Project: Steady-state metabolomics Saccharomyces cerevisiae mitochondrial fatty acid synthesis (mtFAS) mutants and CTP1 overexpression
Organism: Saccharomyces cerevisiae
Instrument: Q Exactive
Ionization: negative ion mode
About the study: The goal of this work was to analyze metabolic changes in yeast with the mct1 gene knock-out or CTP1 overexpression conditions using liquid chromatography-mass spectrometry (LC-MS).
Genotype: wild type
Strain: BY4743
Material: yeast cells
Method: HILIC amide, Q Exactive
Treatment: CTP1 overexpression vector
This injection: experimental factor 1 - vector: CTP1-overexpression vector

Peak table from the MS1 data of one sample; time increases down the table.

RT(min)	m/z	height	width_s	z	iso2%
4.63	210.078	1.0e7	4	1	9
4.63	146.073	9.7e6	4	1	17
4.63	169.052	9.5e6	2	-	-
4.63	173.047	9.0e6	3	1	-
4.63	200.094	8.9e6	4	-	-
4.63	96.057	8.8e6	4	-	-
4.63	150.067	8.8e6	4	-	-
4.63	187.063	8.8e6	3	-	-
4.63	142.041	8.6e6	2	-	-
4.63	237.089	8.5e6	2	1	-
4.63	143.036	8.3e6	2	-	-
4.63	185.083	8.0e6	3	-	-
4.63	115.030	7.7e6	2	-	-
4.63	212.094	7.7e6	4	-	-
4.63	158.047	7.6e6	2	-	-
4.63	182.047	7.5e6	1	-	-
4.63	161.083	7.4e6	5	-	-
4.63	120.021	7.2e6	2	-	-
4.63	161.047	7.1e6	4	-	-
4.63	93.010	7.1e6	2	-	-
4.63	149.047	7.1e6	4	-	-
4.63	211.074	6.7e6	3	1	29
4.63	95.025	6.7e6	2	-	-
4.63	119.025	6.6e6	3	-	-
4.63	177.078	6.5e6	4	-	-
4.63	202.073	6.3e6	4	1	-
4.63	170.047	6.2e6	2	-	-
4.63	147.031	6.0e6	2	-	-
4.63	159.031	6.0e6	2	-	-
4.63	82.041	5.9e6	3	-	-
4.63	239.105	5.7e6	4	1	-
4.63	121.041	5.5e6	4	-	-
4.63	214.073	5.5e6	5	1	-
4.63	117.021	5.4e6	1	-	-
4.63	174.079	5.2e6	5	-	-
4.63	141.021	4.9e6	1	-	-
4.63	108.021	4.9e6	1	-	-
4.63	223.074	4.7e6	4	-	-
4.63	158.073	4.6e6	4	-	-
4.63	224.094	4.5e6	3	-	-
4.63	227.105	4.5e6	4	-	-
4.63	188.058	4.5e6	4	-	-
4.63	195.068	4.3e6	1	-	-
4.63	104.026	4.3e6	2	-	-
4.63	158.036	4.2e6	2	-	-
4.63	190.073	4.2e6	4	-	-
4.63	201.078	4.1e6	4	-	-
4.63	228.089	4.1e6	4	-	-
4.63	119.062	4.1e6	4	-	-
4.63	200.058	4.0e6	3	-	-
4.63	181.052	4.0e6	3	-	-
4.63	199.074	3.8e6	4	-	-
4.63	144.044	3.5e6	2	-	-
4.63	249.089	3.4e6	3	-	-
4.63	229.084	3.3e6	3	-	-
4.63	81.046	3.3e6	4	-	-
4.65	251.078	1.6e7	2	1	-
4.65	464.278	4.4e6	2	-	-
4.65	107.038	4.7e6	2	-	-
4.66	155.037	9.4e6	2	-	-
4.66	182.047	6.6e6	2	-	-
4.66	170.047	5.3e6	2	-	-
4.66	252.100	5.1e6	2	-	-
4.66	132.040	3.3e6	2	-	-
4.66	136.892	9.6e6	2	-	-
4.66	344.112	8.0e6	1	-	-
4.66	277.119	4.4e6	1	-	-
4.66	243.135	4.2e6	2	-	-
4.66	268.059	3.4e6	3	-	-
4.66	135.895	3.3e6	4	-	-
4.66	254.116	3.2e6	10	-	-
4.67	159.031	5.8e6	2	-	-
4.67	82.041	5.2e6	2	-	-
4.68	344.111	5.2e6	1	-	-
4.69	90.010	2.3e7	1	-	-
4.69	89.015	1.4e7	1	-	-
4.69	96.057	8.6e6	1	-	-
4.69	142.041	7.9e6	1	1	8
4.69	107.038	6.1e6	1	-	-
4.69	82.041	5.8e6	1	-	-
4.69	110.036	4.9e6	1	-	-
4.69	132.040	3.5e6	1	-	-
4.70	134.895	2.4e7	2	-	-
4.70	530.283	1.2e7	3	1	-
4.70	136.892	6.2e6	2	-	-
4.70	281.089	3.9e6	2	-	-
4.72	90.010	2.2e7	1	1	-
4.72	116.026	1.4e7	1	-	-
4.72	89.015	1.0e7	1	-	-
4.72	146.036	9.5e6	1	-	-
4.72	184.063	8.6e6	1	-	-
4.72	155.037	7.8e6	1	-	-
4.72	196.063	7.0e6	1	-	-
4.72	169.052	6.8e6	1	-	-
4.72	120.021	6.4e6	1	-	-
4.72	147.031	5.6e6	1	-	-
4.72	159.031	5.4e6	1	-	-
4.72	143.036	5.3e6	1	-	-
4.72	182.047	4.9e6	1	-	-
4.72	170.047	4.8e6	1	-	-
